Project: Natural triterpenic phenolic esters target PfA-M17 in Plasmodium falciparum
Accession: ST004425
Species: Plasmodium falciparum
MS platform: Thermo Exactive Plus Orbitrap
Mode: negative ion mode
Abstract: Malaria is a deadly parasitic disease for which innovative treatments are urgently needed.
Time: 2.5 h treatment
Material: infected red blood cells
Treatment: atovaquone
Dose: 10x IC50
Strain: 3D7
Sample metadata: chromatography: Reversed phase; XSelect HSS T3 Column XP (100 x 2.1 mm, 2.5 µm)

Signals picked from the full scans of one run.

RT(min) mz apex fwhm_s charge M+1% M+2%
1.00 145.097 9.2e5 8 - - -
1.02 223.013 8.6e5 7 - - -
1.02 305.013 6.2e5 9 - - -
1.04 119.034 7.0e5 7 - - -
1.04 305.013 6.0e5 9 1 9 -
1.05 143.020 2.0e6 2 - - -
1.05 141.004 7.6e5 4 - - -
1.05 141.028 6.3e5 3 1 6 -
1.06 140.970 7.3e5 4 1 5 -
1.09 223.023 7.9e5 7 - - -
1.09 140.970 6.8e5 2 - - -
1.13 201.025 2.0e6 5 1 10 -
1.14 158.988 2.1e6 6 - - -
1.14 463.007 6.7e5 23 - - -
1.16 223.025 1.2e6 12 - - -
1.16 305.015 7.8e5 7 - - -
1.16 141.027 5.4e5 3 - - -
1.17 305.031 9.6e5 12 - - -
1.19 227.100 1.7e6 6 - - -
1.19 223.014 1.3e6 10 1 6 -
1.20 715.036 3.0e6 15 - - -
1.21 223.013 1.2e6 5 - - -
1.21 797.039 9.1e5 22 1 28 8
1.21 140.778 6.2e5 7 - - -
1.22 731.010 4.1e6 12 1 20 7
1.22 470.031 3.0e6 14 1 21 -
1.22 145.097 2.0e6 13 1 8 -
1.22 240.991 1.2e6 8 1 7 -
1.22 486.999 1.0e6 10 - - -
1.22 501.979 6.4e5 7 - - -
1.22 127.001 5.9e5 9 - - -
1.23 716.039 6.8e5 15 1 25 -
1.23 772.011 5.4e5 10 2 54 -
1.24 169.048 1.8e6 15 1 8 -
1.24 500.976 5.1e6 8 - - -
1.24 664.981 3.3e6 10 1 17 -
1.24 746.984 2.1e6 11 1 23 13
1.24 102.056 1.8e6 2 - - -
1.24 650.011 1.3e6 10 1 18 -
1.24 254.967 9.1e5 9 1 9 15
1.24 762.957 6.2e5 11 1 22 23
1.25 418.973 5.5e6 9 1 10 12
1.25 582.978 4.4e6 10 1 16 12
1.25 336.970 4.3e6 9 1 10 13
1.25 598.952 7.9e5 9 1 25 21
1.25 680.955 7.4e5 9 1 25 -
1.25 502.973 6.3e5 9 - - -
1.26 140.778 6.1e5 3 - - -
1.26 512.070 5.6e5 3 - - -
1.27 186.038 4.8e6 2 1 7 -
1.27 266.061 2.5e6 3 1 11 -
1.27 348.064 2.1e6 3 1 10 -
1.27 104.035 1.8e6 2 - - -
1.27 255.107 1.6e6 4 1 10 -
1.27 318.067 1.5e6 3 1 15 -
1.27 430.067 1.2e6 3 - - -
1.27 364.038 7.3e5 3 - - -
1.27 400.070 7.2e5 3 - - -
1.27 200.032 6.7e5 3 - - -
1.27 446.041 6.3e5 3 - - -
1.27 337.109 5.4e5 3 - - -
1.28 173.104 4.3e6 3 1 6 -
1.28 213.049 4.1e6 2 1 6 -
1.28 156.027 3.8e6 3 - - -
1.28 88.040 2.7e6 2 1 8 -
1.28 119.035 1.4e6 9 - - -
1.28 309.067 1.4e6 2 - - -
1.28 268.041 1.3e6 2 - - -
1.28 165.077 1.3e6 3 - - -
1.28 252.046 1.2e6 2 - - -
1.28 295.051 1.1e6 2 - - -
1.28 320.033 9.6e5 3 - - -
1.28 238.030 9.4e5 3 - - -
1.28 334.049 7.3e5 2 - - -
1.28 350.043 6.6e5 2 - - -
1.29 401.096 4.2e6 2 1 12 -
1.29 263.096 2.9e6 2 1 12 -
1.29 200.053 2.7e6 2 - - -
1.29 321.079 2.2e6 2 - - -
1.29 335.067 1.9e6 2 - - -
1.29 417.070 7.3e5 3 - - -
1.30 130.050 4.0e6 2 - - -
1.30 334.125 2.5e6 2 - - -
1.30 311.109 2.4e6 2 1 11 11
1.30 364.115 2.3e6 2 - - -
1.30 405.141 2.2e6 2 1 12 -
1.30 348.120 2.0e6 2 - - -
1.30 113.035 1.9e6 2 - - -
1.30 254.087 1.7e6 2 - - -
1.30 378.130 1.4e6 2 - - -
1.30 89.024 1.3e6 2 - - -
1.30 155.001 1.3e6 5 - - -
1.30 391.126 1.3e6 2 - - -
1.30 161.045 1.2e6 2 - - -
1.30 175.072 1.1e6 2 - - -
1.30 334.104 1.1e6 2 - - -
1.30 214.048 9.8e5 5 - - -
1.30 513.144 6.9e5 3 - - -
1.30 128.035 5.4e5 7 - - -
1.31 369.144 5.0e6 4 1 12 4
1.31 392.160 3.3e6 2 1 15 -
1.31 333.078 2.0e6 4 1 6 7
1.31 113.024 8.0e5 3 - - -
1.31 735.269 7.8e5 3 1 28 -
1.33 130.050 4.3e6 7 1 7 -
1.33 180.059 1.2e6 4 - - -
1.34 238.088 2.5e6 7 - - -
1.34 713.287 1.8e6 5 1 29 12
1.34 146.065 1.4e6 3 - - -
1.34 215.103 9.7e5 6 - - -
1.34 185.092 7.7e5 7 1 9 -
1.35 616.207 1.0e6 7 1 19 -
1.35 101.024 9.5e5 5 - - -
1.36 118.051 5.0e6 10 - - -
1.36 477.175 8.8e5 9 1 14 -
1.36 419.169 8.3e5 8 - - -
1.37 88.040 3.1e6 6 - - -
1.37 119.034 2.4e6 6 1 5 -
1.37 658.254 1.7e6 7 1 23 8
1.37 143.034 1.5e6 10 1 10 -
1.37 113.024 1.3e6 3 1 7 -
1.37 146.065 7.4e5 5 - - -
1.38 237.096 2.9e6 7 - - -
1.38 89.024 2.5e6 8 1 4 -
1.38 161.045 2.2e6 8 1 8 2
1.38 237.191 9.0e5 6 - - -
1.38 237.126 5.5e5 2 - - -
1.38 131.034 5.3e5 14 - - -
1.39 600.219 6.5e5 7 1 20 -
1.39 149.045 5.2e5 17 - - -
1.40 320.074 3.3e6 11 - - -
1.40 113.024 1.6e6 3 1 5 -
1.40 421.160 1.5e6 10 - - -
1.40 422.142 1.4e6 10 1 15 4
1.40 101.024 1.0e6 5 - - -
1.40 237.064 8.4e5 4 1 7 -
1.40 328.127 7.0e5 11 1 11 -
1.40 237.118 5.5e5 3 - - -
1.41 561.175 7.8e5 11 1 19 -
1.42 130.062 6.7e5 6 - - -
1.44 323.077 2.3e6 14 - - -
1.44 281.030 1.1e6 14 - - -
1.44 113.024 1.1e6 6 - - -
1.44 272.089 6.5e5 15 1 9 -
1.45 161.045 1.5e6 8 - - -
1.45 297.121 9.1e5 7 1 12 -
1.45 215.032 8.0e5 15 - - -
1.46 237.086 2.0e6 6 - - -
1.46 88.040 1.6e6 5 - - -
1.46 294.119 1.3e6 10 - - -
1.47 425.145 7.5e5 14 1 13 -
1.47 387.143 7.3e5 6 1 15 6
1.47 458.180 6.1e5 9 1 19 -
1.48 89.024 1.4e6 6 - - -
1.49 156.990 1.1e6 6 - - -
1.49 400.091 5.2e5 16 - - -
1.50 217.119 6.9e5 8 1 11 -
1.51 114.056 5.0e6 6 - - -
1.54 145.061 4.6e6 5 - - -
1.56 154.062 1.1e6 15 1 7 -
1.57 89.024 8.6e5 5 - - -
1.57 187.108 6.4e5 8 - - -
1.58 222.014 1.5e6 10 - - -
1.59 116.071 2.0e6 2 - - -
1.59 119.035 9.4e5 39 - - -
1.60 324.082 9.0e5 11 - - -
1.62 198.074 4.7e6 2 - - -
1.64 96.969 7.2e5 9 - - -
1.65 296.134 3.7e6 6 1 13 2
1.66 299.137 2.1e6 6 1 10 -
1.66 376.151 1.2e6 7 1 13 4
1.66 116.928 9.1e5 12 - - -
1.66 279.072 6.5e5 6 - - -
1.67 255.132 5.3e6 5 1 10 1
1.67 117.075 2.6e6 6 1 2 -
1.67 211.001 1.4e6 8 1 7 2
1.68 214.048 8.6e5 8 1 9 8
1.68 174.956 7.9e5 31 - - -
1.68 337.135 6.1e5 5 1 13 -
1.69 271.022 8.9e5 10 1 9 -
1.70 128.071 2.6e6 2 - - -
1.70 96.969 7.7e5 3 - - -
1.71 280.077 1.7e6 8 1 10 -
1.72 362.080 5.2e5 7 1 12 -
1.75 267.132 8.9e5 6 1 11 -
1.77 116.928 1.1e6 9 - - -
1.78 156.990 3.3e6 4 - - -
1.78 292.077 1.4e6 8 1 11 -
1.78 279.132 6.8e5 5 1 14 -
1.79 129.075 1.9e6 4 1 3 -
1.84 387.025 7.7e5 15 - - -
1.85 305.022 2.7e6 17 1 9 2
1.85 142.020 1.5e6 18 - - -
1.85 320.996 7.7e5 18 - - -
1.86 156.990 3.7e6 7 1 5 8
1.86 173.092 1.3e6 7 1 8 -
1.89 87.045 5.5e6 4 - - -
1.89 238.993 7.4e5 21 - - -
1.92 168.066 4.6e6 5 - - -
1.94 87.045 5.0e6 4 - - -
